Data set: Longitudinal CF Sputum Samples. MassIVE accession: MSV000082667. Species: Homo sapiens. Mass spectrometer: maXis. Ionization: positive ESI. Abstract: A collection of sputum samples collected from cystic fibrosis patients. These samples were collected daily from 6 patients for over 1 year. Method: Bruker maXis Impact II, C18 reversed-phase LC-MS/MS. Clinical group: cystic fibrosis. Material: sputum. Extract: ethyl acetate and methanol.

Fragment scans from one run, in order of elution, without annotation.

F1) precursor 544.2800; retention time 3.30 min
data = [
    (86.092,11),
    (146.055,13),
    (159.088,29),
    (183.147,14),
    (188.067,100),
    (189.069,22),
    (201.122,20),
    (205.093,47),
    (367.196,11),
    (396.872,13),
    (405.866,55),
    (406.204,26),
    (415.227,12),
    (544.278,40)
]

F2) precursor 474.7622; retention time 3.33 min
data = [
    (110.069,23),
    (120.076,21),
    (129.096,19),
    (159.090,16),
    (211.139,17),
    (230.116,15),
    (231.092,23),
    (279.131,100),
    (280.134,29),
    (308.195,15),
    (363.205,27),
    (389.228,16),
    (432.249,20),
    (460.262,45)
]

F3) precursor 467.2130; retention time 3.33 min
data = [
    (84.038,14),
    (110.063,15),
    (120.078,50),
    (127.080,14),
    (129.095,17),
    (136.076,13),
    (162.088,36),
    (169.094,12),
    (172.111,16),
    (187.106,21),
    (207.110,100),
    (208.113,12),
    (215.132,12),
    (323.146,11)
]

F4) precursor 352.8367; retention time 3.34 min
data = [
    (110.065,100),
    (120.077,41),
    (129.096,15),
    (197.104,23),
    (207.108,9),
    (225.102,8),
    (241.129,13),
    (244.096,9),
    (256.131,15),
    (260.129,12),
    (301.144,9),
    (310.157,8),
    (315.140,14),
    (333.682,10)
]

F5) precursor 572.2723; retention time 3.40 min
data = [
    (110.068,21),
    (132.098,15),
    (136.071,53),
    (182.075,21),
    (185.055,15),
    (186.124,20),
    (201.121,26),
    (215.134,25),
    (226.118,20),
    (229.151,27),
    (231.095,21),
    (250.116,100),
    (258.103,14),
    (418.691,16)
]

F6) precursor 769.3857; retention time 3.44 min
data = [
    (173.125,14),
    (175.126,9),
    (229.153,9),
    (628.352,26),
    (653.669,9),
    (663.317,20),
    (741.308,9),
    (747.307,9),
    (760.882,11),
    (761.377,9),
    (762.662,12),
    (766.344,10),
    (766.403,14),
    (769.386,100)
]

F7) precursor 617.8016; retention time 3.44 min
data = [
    (120.074,55),
    (185.161,45),
    (188.068,38),
    (215.138,65),
    (229.120,39),
    (294.170,41),
    (308.148,39),
    (388.689,54),
    (390.204,41),
    (493.755,39),
    (567.290,46),
    (595.806,50),
    (614.789,38),
    (617.801,100)
]

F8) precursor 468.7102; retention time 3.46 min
data = [
    (129.097,66),
    (132.074,30),
    (136.069,49),
    (157.129,63),
    (159.089,100),
    (170.057,63),
    (185.126,33),
    (190.066,45),
    (197.125,39),
    (240.134,42),
    (260.195,60),
    (286.136,32),
    (333.093,42),
    (460.195,39)
]

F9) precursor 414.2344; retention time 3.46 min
data = [
    (110.067,62),
    (120.078,53),
    (136.072,37),
    (173.124,100),
    (198.112,27),
    (201.122,31),
    (212.108,34),
    (243.133,27),
    (251.098,22),
    (263.138,100),
    (272.146,26),
    (277.140,45),
    (388.175,30),
    (395.216,35)
]

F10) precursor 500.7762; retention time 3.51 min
data = [
    (129.098,17),
    (159.089,37),
    (173.125,89),
    (201.117,18),
    (215.136,100),
    (216.135,11),
    (229.153,14),
    (254.110,20),
    (315.183,11),
    (387.200,12),
    (392.206,13),
    (400.219,21),
    (428.218,12),
    (486.253,26)
]

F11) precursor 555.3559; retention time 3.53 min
data = [
    (86.089,6),
    (113.065,6),
    (120.075,13),
    (129.099,9),
    (130.082,6),
    (147.108,16),
    (218.143,6),
    (219.144,7),
    (229.117,7),
    (292.163,10),
    (315.166,7),
    (331.229,7),
    (497.358,6),
    (555.355,100)
]

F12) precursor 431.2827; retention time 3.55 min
data = [
    (84.076,17),
    (86.091,34),
    (101.065,16),
    (120.076,14),
    (129.097,17),
    (173.125,100),
    (201.120,31),
    (216.123,22),
    (229.156,17),
    (231.110,15),
    (244.066,15),
    (250.111,12),
    (339.650,12),
    (347.747,12)
]

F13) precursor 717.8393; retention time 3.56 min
data = [
    (166.085,17),
    (229.152,19),
    (258.106,82),
    (259.110,15),
    (283.140,16),
    (301.149,24),
    (329.148,73),
    (425.160,16),
    (553.776,36),
    (554.273,30),
    (589.289,20),
    (624.289,16),
    (715.393,17),
    (717.836,100)
]

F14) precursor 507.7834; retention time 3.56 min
data = [
    (86.092,14),
    (129.099,14),
    (159.086,47),
    (173.125,53),
    (174.129,16),
    (187.105,15),
    (201.122,26),
    (213.160,15),
    (215.136,100),
    (268.125,15),
    (315.180,21),
    (387.210,15),
    (404.492,16),
    (500.272,22)
]

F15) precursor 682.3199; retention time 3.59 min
data = [
    (86.088,20),
    (159.071,24),
    (166.084,27),
    (187.067,80),
    (223.109,17),
    (229.151,21),
    (258.105,44),
    (462.729,17),
    (553.767,100),
    (554.263,24),
    (554.774,29),
    (589.289,30),
    (589.785,16),
    (682.322,41)
]

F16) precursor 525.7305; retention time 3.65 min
data = [
    (116.065,15),
    (120.076,25),
    (129.099,38),
    (130.060,30),
    (159.088,25),
    (199.083,21),
    (225.067,14),
    (240.132,22),
    (256.105,21),
    (260.195,30),
    (273.133,100),
    (301.128,26),
    (508.705,24),
    (517.218,14)
]

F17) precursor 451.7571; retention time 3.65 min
data = [
    (120.078,39),
    (143.113,14),
    (173.126,100),
    (174.131,23),
    (195.109,18),
    (201.119,32),
    (202.078,15),
    (249.127,15),
    (254.161,21),
    (260.090,15),
    (279.158,31),
    (342.713,17),
    (367.690,14),
    (401.226,25)
]

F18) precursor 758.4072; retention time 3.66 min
data = [
    (185.161,30),
    (187.105,100),
    (188.111,10),
    (229.148,14),
    (383.238,9),
    (385.239,12),
    (449.220,10),
    (467.700,9),
    (560.251,10),
    (609.330,9),
    (614.844,13),
    (665.365,17),
    (665.857,17),
    (749.419,12)
]

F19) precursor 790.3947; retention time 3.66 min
data = [
    (202.084,7),
    (229.151,20),
    (530.247,25),
    (572.220,10),
    (584.205,8),
    (638.766,7),
    (673.321,9),
    (686.557,7),
    (695.904,7),
    (734.293,7),
    (737.732,7),
    (779.394,9),
    (787.402,12),
    (790.396,100)
]

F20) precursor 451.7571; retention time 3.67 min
data = [
    (86.094,19),
    (120.078,23),
    (136.069,20),
    (173.126,100),
    (174.127,18),
    (201.121,27),
    (237.131,28),
    (254.157,40),
    (288.210,21),
    (293.160,15),
    (302.173,42),
    (351.698,22),
    (401.227,31),
    (438.670,16)
]

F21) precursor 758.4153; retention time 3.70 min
data = [
    (185.162,6),
    (187.105,100),
    (188.111,7),
    (288.154,18),
    (558.299,6),
    (558.809,5),
    (559.300,5),
    (614.843,5),
    (615.844,8),
    (665.363,21),
    (665.865,17),
    (666.371,7),
    (749.904,5),
    (758.412,18)
]

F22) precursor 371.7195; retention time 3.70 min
data = [
    (116.066,11),
    (127.079,9),
    (142.081,18),
    (183.148,66),
    (187.106,61),
    (188.108,7),
    (211.141,100),
    (212.143,13),
    (215.101,19),
    (284.146,9),
    (310.207,35),
    (312.155,29),
    (313.157,11),
    (348.181,8)
]

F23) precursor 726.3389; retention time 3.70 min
data = [
    (129.096,6),
    (185.163,6),
    (229.150,8),
    (240.127,5),
    (244.127,7),
    (294.181,7),
    (355.160,7),
    (373.168,5),
    (430.189,5),
    (598.337,6),
    (717.693,6),
    (723.023,6),
    (723.363,7),
    (726.339,100)
]

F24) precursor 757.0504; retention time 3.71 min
data = [
    (185.161,5),
    (187.105,100),
    (188.109,9),
    (288.154,27),
    (401.239,5),
    (558.309,5),
    (614.840,11),
    (615.339,11),
    (656.359,4),
    (665.363,26),
    (665.866,23),
    (666.364,5),
    (749.411,7),
    (749.906,5)
]

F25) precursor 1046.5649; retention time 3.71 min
data = [
    (274.096,5),
    (512.292,6),
    (535.282,12),
    (536.287,6),
    (609.346,9),
    (632.348,11),
    (677.398,5),
    (679.361,5),
    (729.392,44),
    (730.394,20),
    (876.463,11),
    (877.460,7),
    (931.506,6),
    (1046.565,100)
]

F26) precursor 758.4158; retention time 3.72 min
data = [
    (187.105,100),
    (188.108,14),
    (288.155,26),
    (558.297,8),
    (558.802,5),
    (559.286,4),
    (614.839,10),
    (615.345,5),
    (665.365,16),
    (665.872,11),
    (666.372,4),
    (749.409,5),
    (749.905,5),
    (758.409,14)
]

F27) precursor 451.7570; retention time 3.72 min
data = [
    (173.125,100),
    (174.128,5),
    (185.051,6),
    (185.094,6),
    (201.120,14),
    (202.083,7),
    (230.074,10),
    (254.162,14),
    (293.159,5),
    (302.172,8),
    (351.699,8),
    (352.198,6),
    (401.227,11),
    (417.249,9)
]

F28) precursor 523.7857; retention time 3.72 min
data = [
    (116.063,40),
    (120.076,100),
    (120.101,17),
    (143.114,43),
    (226.117,30),
    (252.116,20),
    (305.677,25),
    (318.183,17),
    (389.214,19),
    (421.219,23),
    (438.232,67),
    (439.236,38),
    (503.298,17),
    (517.275,27)
]

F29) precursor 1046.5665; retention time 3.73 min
data = [
    (276.029,8),
    (438.232,9),
    (530.284,9),
    (535.291,10),
    (729.390,51),
    (730.397,31),
    (731.396,17),
    (792.120,8),
    (800.426,9),
    (857.439,8),
    (876.462,17),
    (960.491,9),
    (1044.866,8),
    (1046.567,100)
]

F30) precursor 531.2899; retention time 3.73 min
data = [
    (120.074,27),
    (130.064,17),
    (166.084,13),
    (185.084,16),
    (215.136,83),
    (276.040,100),
    (278.044,14),
    (279.124,12),
    (301.149,13),
    (313.160,16),
    (376.203,17),
    (441.184,12),
    (524.576,12),
    (528.779,13)
]
